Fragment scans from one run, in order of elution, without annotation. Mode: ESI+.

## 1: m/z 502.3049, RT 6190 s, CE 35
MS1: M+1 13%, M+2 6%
BEGIN PEAKS
147.0188; 10
147.9851; 3
162.9703; 17
164.1034; 13
190.9072; 3
206.9367; 20
208.0681; 14
219.0953; 3
220.1748; 3
251.0446; 93
252.0200; 100
294.7161; 2
296.0257; 6
338.7995; 8
339.8754; 7
380.9740; 12
381.9455; 19
445.3111; 3
END PEAKS

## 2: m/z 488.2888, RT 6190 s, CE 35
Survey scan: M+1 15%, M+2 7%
BEGIN PEAKS
146.9714; 17
148.0171; 4
163.0328; 5
164.0963; 4
165.1232; 6
190.8658; 6
207.0457; 13
208.1123; 9
209.0723; 14
251.0173; 77
252.0859; 67
253.0500; 100
291.0076; 2
294.9771; 3
296.0161; 3
297.0204; 4
338.3881; 3
338.9936; 11
340.0014; 11
340.9356; 20
380.2808; 9
381.0116; 35
382.0650; 53
382.9195; 72
END PEAKS

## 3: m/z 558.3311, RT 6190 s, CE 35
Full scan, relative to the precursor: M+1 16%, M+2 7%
BEGIN PEAKS
161.8989; 31
251.1109; 62
258.0763; 12
279.2753; 13
309.1541; 24
321.1333; 39
322.3621; 100
323.2572; 49
325.3008; 17
379.2016; 18
381.0481; 28
394.2792; 18
399.4451; 13
424.0290; 15
469.0157; 12
470.9479; 13
472.0792; 14
484.2820; 26
496.9321; 14
498.3266; 23
499.3419; 49
500.1428; 31
509.2564; 13
513.6259; 24
521.4933; 20
529.8932; 22
539.4413; 42
540.4159; 30
END PEAKS

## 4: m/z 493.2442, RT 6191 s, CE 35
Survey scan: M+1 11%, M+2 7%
BEGIN PEAKS
192.8399; 22
212.8600; 66
231.0223; 46
252.8506; 38
254.1181; 100
297.3098; 30
298.0972; 26
300.2626; 26
434.4992; 47
437.4453; 46
461.3945; 36
475.2403; 32
END PEAKS

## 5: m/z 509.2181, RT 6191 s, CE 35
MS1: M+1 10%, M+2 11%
BEGIN PEAKS
235.1237; 22
258.3015; 34
281.0989; 31
303.9599; 25
314.2697; 40
347.1205; 40
358.9162; 70
391.1672; 57
404.4563; 34
410.2032; 34
427.2490; 42
435.3771; 39
450.3168; 76
451.5365; 22
452.4207; 100
462.0396; 48
491.4783; 45
492.5818; 85
493.4337; 42
END PEAKS

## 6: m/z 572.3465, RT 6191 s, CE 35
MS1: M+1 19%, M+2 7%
BEGIN PEAKS
196.9821; 15
209.2026; 18
219.1376; 11
245.1869; 14
265.0903; 15
267.2060; 15
309.2127; 12
331.2665; 16
353.3505; 11
361.3178; 11
367.2845; 11
381.0018; 11
383.3375; 11
388.2913; 24
396.2380; 13
399.1338; 12
462.3861; 11
471.7190; 19
473.2142; 26
485.2878; 56
489.3906; 12
498.8309; 12
499.4423; 22
503.0667; 23
513.6243; 48
515.5568; 100
536.7688; 17
555.5495; 97
END PEAKS

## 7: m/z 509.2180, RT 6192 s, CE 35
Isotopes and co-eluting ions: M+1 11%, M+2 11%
BEGIN PEAKS
197.0967; 27
237.1695; 19
281.0746; 33
302.1891; 37
307.2623; 25
315.1570; 100
321.1735; 25
339.7952; 24
343.1326; 15
390.1742; 18
421.4396; 29
435.5273; 27
450.4848; 44
451.1617; 35
454.4689; 49
462.5247; 25
467.4967; 17
491.4112; 60
492.5613; 41
493.4602; 21
END PEAKS

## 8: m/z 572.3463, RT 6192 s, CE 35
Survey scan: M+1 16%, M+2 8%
BEGIN PEAKS
223.2248; 35
254.2360; 17
267.0710; 18
269.1564; 18
327.0521; 30
369.4186; 18
385.6793; 24
393.2542; 17
395.2771; 23
403.3444; 34
413.4831; 20
441.2819; 20
443.2399; 58
471.3855; 18
473.2788; 19
485.3697; 21
495.1932; 17
499.1917; 75
511.3110; 18
515.6008; 100
517.2576; 35
519.0815; 20
525.4807; 18
541.0681; 30
543.4605; 21
545.4275; 18
554.7741; 44
555.4299; 87
END PEAKS

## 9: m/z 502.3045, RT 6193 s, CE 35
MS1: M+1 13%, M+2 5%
BEGIN PEAKS
147.0785; 10
147.9640; 2
162.9433; 22
164.0163; 14
190.9869; 4
203.0959; 2
207.0104; 25
208.1159; 20
219.0693; 3
219.9384; 4
222.0992; 3
251.0253; 100
252.0013; 94
294.9485; 4
296.0122; 5
338.8453; 3
339.7888; 8
380.7676; 13
381.3792; 3
382.0290; 21
END PEAKS

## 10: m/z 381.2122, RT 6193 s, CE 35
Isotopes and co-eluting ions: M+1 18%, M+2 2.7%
BEGIN PEAKS
169.0451; 19
194.2428; 12
194.9964; 11
211.1603; 18
215.2710; 28
218.9304; 29
223.1087; 12
239.1542; 22
261.1713; 22
275.2113; 14
287.3231; 10
339.0131; 55
344.7542; 26
353.3938; 22
362.3208; 57
363.4026; 100
365.2109; 15
366.3631; 14
END PEAKS

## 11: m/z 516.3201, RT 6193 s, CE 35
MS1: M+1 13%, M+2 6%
BEGIN PEAKS
148.0550; 3
163.0432; 14
163.9186; 6
190.8336; 5
205.0278; 2
207.0075; 21
208.1257; 5
220.2155; 2
221.0343; 2
251.0545; 80
252.0651; 100
297.2911; 2
327.2530; 2
339.0214; 6
339.7001; 10
340.3530; 6
345.3327; 2
357.3160; 3
380.9788; 12
381.9006; 27
385.2123; 3
415.4640; 4
443.3192; 6
455.5012; 4
459.3544; 11
474.3502; 2
499.4085; 9
500.3746; 2
END PEAKS

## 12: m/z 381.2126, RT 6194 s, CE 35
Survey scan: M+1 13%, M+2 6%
BEGIN PEAKS
146.9854; 9
158.0276; 8
163.0450; 6
165.0380; 5
174.0074; 21
184.2356; 5
210.1225; 5
210.9789; 9
216.1336; 8
237.9836; 9
252.9371; 7
303.1111; 14
312.1308; 7
323.2449; 32
325.2122; 12
326.0446; 6
335.1378; 10
339.3695; 12
351.3161; 9
353.1983; 8
363.2135; 100
366.0963; 19
367.2199; 6
END PEAKS

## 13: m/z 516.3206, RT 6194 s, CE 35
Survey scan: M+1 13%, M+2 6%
BEGIN PEAKS
163.0282; 15
164.1059; 9
191.1446; 6
191.8109; 7
203.0671; 2
207.0616; 15
207.9876; 11
251.0755; 100
252.1511; 93
259.0262; 3
291.1957; 4
295.2206; 4
296.0363; 3
299.2226; 2
319.0303; 3
329.1422; 3
338.9725; 8
340.1072; 14
381.1051; 22
381.9118; 34
389.4459; 3
399.3934; 2
413.3169; 4
429.3172; 4
459.4023; 8
471.4309; 4
488.2043; 3
499.5445; 10
END PEAKS

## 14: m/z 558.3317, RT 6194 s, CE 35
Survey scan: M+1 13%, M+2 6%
BEGIN PEAKS
223.0390; 86
251.1198; 20
279.0211; 73
281.1656; 13
294.9277; 12
314.3378; 12
332.9482; 18
338.7494; 11
355.1137; 15
373.2718; 15
387.3127; 23
393.6664; 11
401.7072; 14
425.3461; 16
427.2355; 23
429.1417; 23
437.1063; 13
442.9279; 10
462.1959; 15
471.3860; 36
485.4646; 26
501.5943; 100
509.2389; 10
515.5917; 23
523.5441; 10
527.2802; 52
531.3019; 16
541.3052; 59
END PEAKS

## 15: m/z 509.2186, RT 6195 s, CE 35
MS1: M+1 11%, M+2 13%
BEGIN PEAKS
180.2185; 43
199.0553; 12
208.9682; 21
213.9818; 26
243.1796; 11
266.9522; 9
269.3363; 9
294.9983; 31
297.2249; 13
319.3586; 12
322.8690; 18
375.3648; 12
379.4016; 12
393.2898; 7
397.3114; 12
411.4740; 17
423.5037; 14
429.2571; 32
451.5134; 49
466.5416; 24
469.5646; 18
493.2618; 100
END PEAKS

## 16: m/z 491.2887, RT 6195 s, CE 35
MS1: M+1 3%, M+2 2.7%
BEGIN PEAKS
147.0419; 17
163.0194; 4
163.9471; 4
164.9667; 6
165.9850; 4
190.8763; 5
191.9229; 4
206.9972; 6
208.1148; 17
209.1136; 10
210.0624; 11
251.0577; 39
252.0158; 74
252.9979; 100
254.0906; 89
293.1111; 4
296.2499; 5
297.9646; 5
339.0603; 7
339.8268; 9
340.9080; 16
341.9070; 15
380.4198; 3
381.0337; 8
381.8426; 47
382.8517; 50
383.8799; 89
473.5743; 4
END PEAKS

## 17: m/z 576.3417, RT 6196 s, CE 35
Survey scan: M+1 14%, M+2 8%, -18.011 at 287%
BEGIN PEAKS
163.0244; 10
175.1323; 3
177.0427; 4
190.9955; 16
207.1261; 48
219.0257; 19
221.1283; 100
235.0551; 5
239.0635; 4
250.9688; 67
263.1018; 29
264.9256; 7
279.0568; 5
294.9062; 10
297.0854; 7
307.0976; 6
309.1104; 3
350.8353; 6
426.8616; 2
468.8385; 3
515.5837; 2
END PEAKS

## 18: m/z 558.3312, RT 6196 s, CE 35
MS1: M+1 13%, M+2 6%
BEGIN PEAKS
223.0412; 100
249.0864; 9
251.1391; 26
254.8853; 14
259.1320; 9
277.1327; 9
279.1011; 36
309.1484; 11
313.2427; 15
327.2028; 15
333.1346; 8
337.3203; 23
384.2795; 9
392.9518; 11
399.2814; 22
425.1962; 17
473.3876; 11
485.4222; 18
497.5127; 13
501.4660; 63
509.2723; 9
513.3953; 10
515.6502; 33
527.3648; 66
529.2313; 14
531.5956; 17
540.7693; 30
541.4714; 66
END PEAKS

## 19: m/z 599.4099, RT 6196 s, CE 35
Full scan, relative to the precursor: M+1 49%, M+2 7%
BEGIN PEAKS
180.9959; 15
197.2317; 8
207.1036; 9
209.1684; 13
221.1049; 47
223.1631; 12
247.1409; 9
251.2352; 11
273.1762; 10
275.1349; 12
287.2736; 11
299.2336; 16
315.2540; 11
343.2344; 11
361.3431; 9
365.3641; 15
375.3394; 10
377.2070; 13
387.3130; 15
391.2653; 36
413.3279; 10
419.3817; 46
431.4784; 23
507.3719; 19
541.4838; 11
543.3873; 40
563.4799; 13
581.4476; 100
END PEAKS

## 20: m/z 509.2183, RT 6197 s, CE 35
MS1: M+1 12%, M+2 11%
BEGIN PEAKS
180.8997; 9
194.9259; 7
209.0935; 6
230.2274; 8
237.1904; 9
279.3240; 4
289.3041; 8
325.2483; 11
333.2798; 9
337.2802; 6
371.3375; 14
393.3519; 22
407.9371; 4
423.4708; 24
436.5311; 5
450.8263; 10
452.0015; 7
453.2352; 42
467.3584; 4
479.7674; 11
492.9191; 100
493.8505; 17
END PEAKS

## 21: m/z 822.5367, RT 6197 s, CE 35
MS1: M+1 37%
BEGIN PEAKS
329.0372; 10
349.2725; 16
431.3212; 14
441.4918; 16
526.3743; 10
568.1796; 10
606.1144; 10
625.4726; 100
643.1913; 22
652.3807; 14
660.6618; 13
664.8122; 11
700.8459; 18
703.5023; 11
734.6415; 11
735.4238; 14
754.6969; 10
761.6216; 19
762.4792; 26
764.5260; 17
768.9590; 13
769.5613; 13
772.6542; 12
778.6030; 50
786.5040; 13
787.5867; 40
803.4125; 20
804.9689; 31
END PEAKS

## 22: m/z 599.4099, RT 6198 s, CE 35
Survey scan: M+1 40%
BEGIN PEAKS
181.0045; 11
203.1287; 9
207.1934; 12
209.1522; 20
221.0509; 89
223.1772; 15
235.1240; 11
247.1667; 11
251.2477; 13
275.1620; 12
277.3024; 8
287.1437; 11
299.2333; 21
313.2328; 15
365.2638; 18
377.3152; 16
387.3199; 25
391.2163; 37
413.3506; 13
419.3015; 41
431.4446; 33
443.3796; 9
481.4421; 9
507.2973; 34
541.4702; 16
543.3771; 29
563.4745; 15
581.4443; 100
END PEAKS

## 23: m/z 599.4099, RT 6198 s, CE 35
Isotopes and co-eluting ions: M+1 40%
BEGIN PEAKS
181.1437; 15
182.0850; 8
210.0921; 9
220.9810; 16
222.1231; 12
260.2919; 9
272.9988; 8
290.3218; 8
299.0516; 9
300.3579; 8
320.3026; 7
363.2904; 8
366.2479; 10
377.2324; 14
380.0881; 12
384.1514; 10
392.2401; 15
394.4581; 11
419.6640; 29
420.4854; 29
430.3702; 7
441.3371; 9
519.5169; 8
540.7782; 7
542.5994; 14
544.4471; 28
564.3727; 12
582.3703; 100
END PEAKS

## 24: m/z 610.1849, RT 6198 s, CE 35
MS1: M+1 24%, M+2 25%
BEGIN PEAKS
221.1044; 6
267.0917; 22
281.1280; 10
285.0266; 4
355.0488; 100
370.9805; 5
415.0607; 3
463.3219; 2
576.9117; 3
591.5986; 2
END PEAKS

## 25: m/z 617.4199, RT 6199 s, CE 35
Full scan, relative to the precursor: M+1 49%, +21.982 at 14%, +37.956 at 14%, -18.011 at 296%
BEGIN PEAKS
221.0338; 16
253.1376; 14
262.9470; 6
272.2961; 6
301.2626; 6
329.2943; 7
339.0549; 7
359.9656; 7
382.4023; 6
390.9398; 6
400.4205; 8
429.3349; 9
431.3643; 8
441.3122; 7
443.1966; 9
446.5314; 6
507.3272; 6
513.5298; 6
525.3654; 6
529.3795; 14
543.4499; 12
555.4816; 10
557.4891; 23
558.6459; 16
559.5648; 39
571.7650; 7
598.8942; 13
599.5334; 100
END PEAKS

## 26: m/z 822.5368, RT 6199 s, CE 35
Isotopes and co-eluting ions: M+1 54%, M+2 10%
BEGIN PEAKS
303.1048; 20
365.2607; 22
435.4192; 13
531.4595; 23
533.8610; 21
537.1389; 21
607.6210; 15
625.4694; 100
633.3428; 22
643.1996; 49
677.4930; 17
678.1670; 16
679.7410; 19
701.3941; 13
711.0878; 23
715.4769; 39
723.4367; 22
730.3665; 17
751.3927; 16
762.2397; 14
762.9109; 16
763.6020; 21
764.3456; 41
778.5193; 38
787.1161; 51
788.3241; 22
803.9161; 32
804.6546; 67
END PEAKS

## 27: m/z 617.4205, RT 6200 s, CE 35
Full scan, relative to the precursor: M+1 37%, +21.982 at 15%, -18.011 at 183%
BEGIN PEAKS
174.2249; 7
221.0775; 6
263.3170; 5
281.0777; 8
299.3149; 9
313.3164; 17
336.2823; 6
347.3181; 6
357.1783; 5
365.2462; 14
371.2440; 11
393.2836; 7
411.5048; 6
431.3123; 18
443.7300; 5
471.2643; 6
474.2843; 6
501.8267; 7
503.5112; 7
507.7553; 5
517.4072; 5
525.4870; 15
529.5870; 20
541.6094; 8
557.5369; 11
559.3906; 77
581.4214; 13
599.4081; 100
END PEAKS

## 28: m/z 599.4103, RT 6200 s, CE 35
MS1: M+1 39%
BEGIN PEAKS
181.1524; 10
209.1282; 6
223.0122; 5
248.2811; 7
261.2302; 8
272.9755; 10
286.1863; 6
295.0533; 6
300.2228; 6
320.0955; 8
352.2776; 7
380.3779; 7
391.3758; 13
392.3149; 10
413.0330; 7
420.3720; 26
431.3661; 6
432.4325; 22
446.3840; 5
457.4905; 8
514.4736; 6
526.1774; 7
542.4323; 31
544.3329; 27
556.6479; 5
558.4029; 13
564.3987; 10
582.4624; 100
END PEAKS

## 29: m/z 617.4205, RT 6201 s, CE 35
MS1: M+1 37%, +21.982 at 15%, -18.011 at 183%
BEGIN PEAKS
174.0867; 17
182.1994; 19
263.7679; 20
281.8579; 31
297.0093; 15
301.0146; 22
307.3184; 24
309.1710; 20
330.3903; 30
336.6735; 23
351.1232; 24
376.2578; 22
392.2648; 25
400.4001; 46
431.0593; 46
454.2277; 19
484.2613; 16
491.6808; 26
518.1933; 17
526.6642; 38
530.5189; 20
533.3626; 21
543.9592; 19
560.5728; 71
572.3420; 26
582.7427; 16
599.9058; 100
600.6607; 35
END PEAKS

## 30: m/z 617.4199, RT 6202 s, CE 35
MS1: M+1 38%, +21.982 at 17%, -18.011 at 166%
BEGIN PEAKS
207.2227; 8
220.9844; 6
238.1929; 6
262.2642; 8
316.0281; 21
352.3497; 11
362.8143; 7
390.3200; 16
391.3021; 13
398.2550; 12
427.4213; 8
440.4949; 6
453.4062; 9
457.7948; 13
486.2590; 19
502.5970; 10
518.5541; 5
526.3254; 17
530.4339; 16
544.5320; 31
546.2811; 10
560.4979; 43
562.2781; 12
572.5893; 7
574.7844; 7
582.6741; 6
599.9991; 38
600.6174; 100
END PEAKS

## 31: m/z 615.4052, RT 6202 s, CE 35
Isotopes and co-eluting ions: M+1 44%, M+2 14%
BEGIN PEAKS
195.1249; 4
209.0309; 5
221.2278; 16
223.1727; 3
233.1580; 4
247.1047; 5
285.2043; 4
287.2238; 6
353.3215; 5
356.9276; 6
358.0743; 6
359.1836; 5
363.2650; 5
373.2778; 3
377.3721; 4
387.3463; 5
389.2521; 8
407.3152; 4
411.3494; 5
417.3849; 7
429.3908; 6
505.3344; 12
509.3569; 10
523.2910; 100
541.3412; 7
557.4007; 9
579.4651; 11
597.4182; 97
END PEAKS

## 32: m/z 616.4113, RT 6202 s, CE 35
BEGIN PEAKS
194.8947; 6
207.2071; 7
238.9422; 6
249.0848; 6
285.1885; 6
313.3837; 10
317.3685; 6
331.2282; 6
335.2354; 9
356.1880; 8
359.2419; 7
360.0743; 12
361.3137; 9
390.3018; 8
402.4728; 6
404.4948; 6
417.3847; 8
432.8404; 7
438.3069; 9
476.8208; 10
524.4385; 23
530.7983; 7
554.9163; 10
556.8946; 10
558.2039; 59
580.2950; 12
598.5119; 100
599.3467; 6
END PEAKS

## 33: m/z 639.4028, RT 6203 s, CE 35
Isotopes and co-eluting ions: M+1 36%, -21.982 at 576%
BEGIN PEAKS
441.3585; 4
475.4132; 5
489.3738; 5
533.5057; 9
547.4501; 19
581.4131; 100
621.4237; 3
END PEAKS

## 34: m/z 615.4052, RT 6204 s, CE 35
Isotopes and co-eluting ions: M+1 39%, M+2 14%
BEGIN PEAKS
221.1509; 10
229.1293; 3
235.1749; 3
237.2064; 3
248.9911; 4
287.2422; 7
311.2256; 4
353.2813; 3
357.1922; 3
358.0800; 5
359.1047; 10
373.2297; 4
377.3768; 5
387.4597; 4
389.2639; 7
407.2269; 5
411.4338; 4
417.2630; 3
429.2888; 9
443.2676; 3
491.3369; 5
505.3459; 9
509.3979; 10
523.3264; 54
541.3929; 5
557.3697; 20
579.4647; 10
597.4621; 100
END PEAKS

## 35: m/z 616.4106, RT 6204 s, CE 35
BEGIN PEAKS
181.0157; 9
205.9172; 9
221.0663; 11
280.3211; 14
286.1462; 10
289.3463; 19
300.2805; 17
315.9761; 9
319.2834; 11
328.2123; 14
335.6920; 14
361.1609; 7
375.1070; 11
390.1458; 32
411.4767; 14
428.2834; 14
449.4913; 19
483.4498; 8
500.3696; 9
524.4380; 17
528.3466; 23
530.3931; 19
532.6194; 12
542.2795; 7
558.5189; 38
562.4533; 11
598.4349; 100
END PEAKS

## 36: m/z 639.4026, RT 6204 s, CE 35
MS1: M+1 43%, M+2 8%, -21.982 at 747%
BEGIN PEAKS
441.3590; 4
475.3834; 5
489.3244; 5
533.4283; 11
547.4359; 17
581.4518; 100
621.4749; 3
END PEAKS

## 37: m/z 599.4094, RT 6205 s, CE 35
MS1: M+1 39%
BEGIN PEAKS
182.1156; 6
207.0058; 6
211.1026; 11
222.0179; 18
223.2153; 10
224.1133; 7
245.2585; 6
248.2348; 10
251.0105; 8
301.3379; 7
326.3805; 9
377.4495; 8
378.7449; 9
392.3893; 25
393.2844; 22
414.2546; 6
420.4298; 16
421.4020; 23
443.3568; 6
455.1725; 6
499.4732; 6
501.5016; 7
509.4497; 21
543.5488; 15
545.5576; 42
559.0828; 6
565.6180; 6
583.3052; 100
END PEAKS

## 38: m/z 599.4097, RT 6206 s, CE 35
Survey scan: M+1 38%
BEGIN PEAKS
209.0814; 9
221.1669; 18
222.0708; 19
223.1631; 9
247.2467; 10
299.2534; 14
300.3354; 12
319.3809; 8
367.1996; 8
375.4062; 7
377.4423; 10
390.7039; 10
393.3224; 16
419.4074; 9
420.2622; 22
421.2435; 17
431.3203; 8
432.3630; 10
433.4376; 14
445.5338; 11
509.4637; 23
525.4987; 12
527.4043; 8
543.4278; 36
545.4560; 38
559.6173; 8
565.4288; 11
583.4857; 100
END PEAKS

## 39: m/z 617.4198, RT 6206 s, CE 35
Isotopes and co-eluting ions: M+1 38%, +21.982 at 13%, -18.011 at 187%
BEGIN PEAKS
185.8941; 6
223.2369; 13
224.2858; 8
239.2238; 9
254.8458; 8
269.2010; 11
326.3922; 11
382.0278; 6
407.2191; 6
411.4852; 9
424.3317; 6
431.4014; 17
433.2008; 24
475.7136; 7
484.4010; 7
505.5145; 7
506.4921; 15
526.7292; 7
527.4875; 20
529.4654; 8
531.5136; 17
545.1967; 17
547.4752; 6
557.5530; 9
560.4383; 10
561.3759; 32
561.9988; 7
601.3656; 100
END PEAKS

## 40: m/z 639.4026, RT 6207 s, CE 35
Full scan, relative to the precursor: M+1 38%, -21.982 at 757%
BEGIN PEAKS
489.3179; 3
490.4274; 3
533.4745; 2
534.4949; 6
547.4734; 2
548.5161; 10
581.7103; 32
582.5126; 100
622.5521; 4
END PEAKS

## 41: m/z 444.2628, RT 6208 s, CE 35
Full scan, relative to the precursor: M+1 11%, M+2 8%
BEGIN PEAKS
147.0569; 10
207.0208; 2
294.9678; 25
337.0271; 100
END PEAKS

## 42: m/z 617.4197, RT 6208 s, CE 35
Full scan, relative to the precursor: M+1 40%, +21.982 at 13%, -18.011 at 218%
BEGIN PEAKS
190.1391; 4
195.2333; 3
221.2079; 9
297.1799; 3
307.1661; 5
341.3931; 3
353.2555; 3
365.4353; 3
367.4122; 3
391.3782; 6
415.2312; 4
431.3693; 4
433.2596; 11
513.5798; 4
517.3907; 4
526.4353; 7
527.2695; 12
531.5181; 5
545.2323; 3
557.4962; 5
559.3665; 6
560.6100; 6
561.5930; 14
573.3446; 4
575.3835; 8
583.2629; 5
601.3253; 100
602.8244; 5
END PEAKS

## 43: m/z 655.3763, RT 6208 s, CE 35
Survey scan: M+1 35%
BEGIN PEAKS
491.3438; 4
505.3672; 3
549.4214; 22
563.2580; 27
597.3295; 100
597.9349; 2
637.3623; 7
END PEAKS

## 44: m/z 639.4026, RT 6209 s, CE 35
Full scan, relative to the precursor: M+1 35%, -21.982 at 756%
BEGIN PEAKS
442.3909; 3
475.2642; 3
476.3940; 3
490.3865; 4
533.4063; 3
534.4101; 12
547.4938; 6
548.4727; 16
581.5413; 24
582.4132; 100
622.4587; 3
END PEAKS

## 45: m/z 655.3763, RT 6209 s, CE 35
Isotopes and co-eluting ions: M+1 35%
BEGIN PEAKS
342.1854; 2
385.0740; 4
457.4524; 3
549.3132; 20
550.3397; 17
563.3555; 23
564.3168; 25
597.3734; 88
598.3483; 100
637.3594; 3
638.4340; 4
END PEAKS

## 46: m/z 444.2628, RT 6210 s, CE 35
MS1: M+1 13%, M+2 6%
BEGIN PEAKS
146.9538; 5
294.9097; 19
336.3305; 14
337.0352; 100
END PEAKS

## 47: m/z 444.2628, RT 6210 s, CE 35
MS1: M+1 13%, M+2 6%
BEGIN PEAKS
147.0341; 8
148.0850; 3
295.2023; 13
296.1033; 21
337.1606; 62
337.9572; 100
END PEAKS

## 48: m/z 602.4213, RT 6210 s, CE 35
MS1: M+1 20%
BEGIN PEAKS
221.1626; 7
222.1433; 17
223.0385; 15
224.1917; 8
252.1571; 7
253.2943; 6
276.2565; 9
287.2608; 8
288.1115; 7
301.1982; 9
302.3312; 6
353.2027; 7
366.4111; 7
394.2543; 7
420.3025; 7
421.4661; 9
422.4273; 6
433.4636; 6
434.4208; 7
444.4839; 11
508.5964; 9
509.2985; 22
510.3624; 29
522.4082; 8
544.4291; 9
546.3135; 17
566.4634; 7
584.3705; 100
END PEAKS

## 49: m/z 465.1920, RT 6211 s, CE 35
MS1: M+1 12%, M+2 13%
BEGIN PEAKS
163.1266; 13
195.1480; 16
205.2404; 9
209.9631; 8
245.2628; 11
251.1466; 14
256.8894; 10
265.0428; 14
268.8199; 18
296.9180; 12
303.2898; 16
307.3134; 19
320.2211; 19
322.1007; 10
341.3409; 21
349.2899; 13
361.3893; 24
366.4117; 10
377.1013; 29
392.4351; 9
393.2816; 17
395.3696; 11
405.4044; 22
409.1271; 22
419.4297; 16
447.3598; 100
448.6888; 10
450.1183; 17
END PEAKS

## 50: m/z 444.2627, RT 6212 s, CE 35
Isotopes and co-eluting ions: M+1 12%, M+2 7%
BEGIN PEAKS
147.0565; 6
295.1210; 15
296.0837; 18
336.8784; 43
338.0018; 100
END PEAKS

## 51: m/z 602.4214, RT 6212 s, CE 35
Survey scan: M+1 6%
BEGIN PEAKS
210.1414; 10
221.1084; 8
222.0807; 14
223.1405; 10
224.2129; 7
261.0284; 5
274.1001; 5
300.3298; 8
313.3669; 6
317.3008; 5
365.2128; 5
366.2498; 10
378.2756; 6
379.4453; 8
391.2253; 8
393.3085; 7
396.0549; 6
420.4415; 6
421.2706; 9
422.4064; 7
496.3538; 5
508.2332; 9
509.3201; 20
510.4642; 62
528.3548; 7
544.3348; 8
566.5135; 17
584.4540; 100
END PEAKS

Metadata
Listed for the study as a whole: Petroselinum crispum, blank sample
Acquired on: LTQ-FT (Thermo Fisher Scientific)
This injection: cultivar: Paramount; tissue: shoot; organism: Petroselinum crispum; treatment: greenhouse grown, 34S labeled
Dataset: LC-MS analysis of parsley
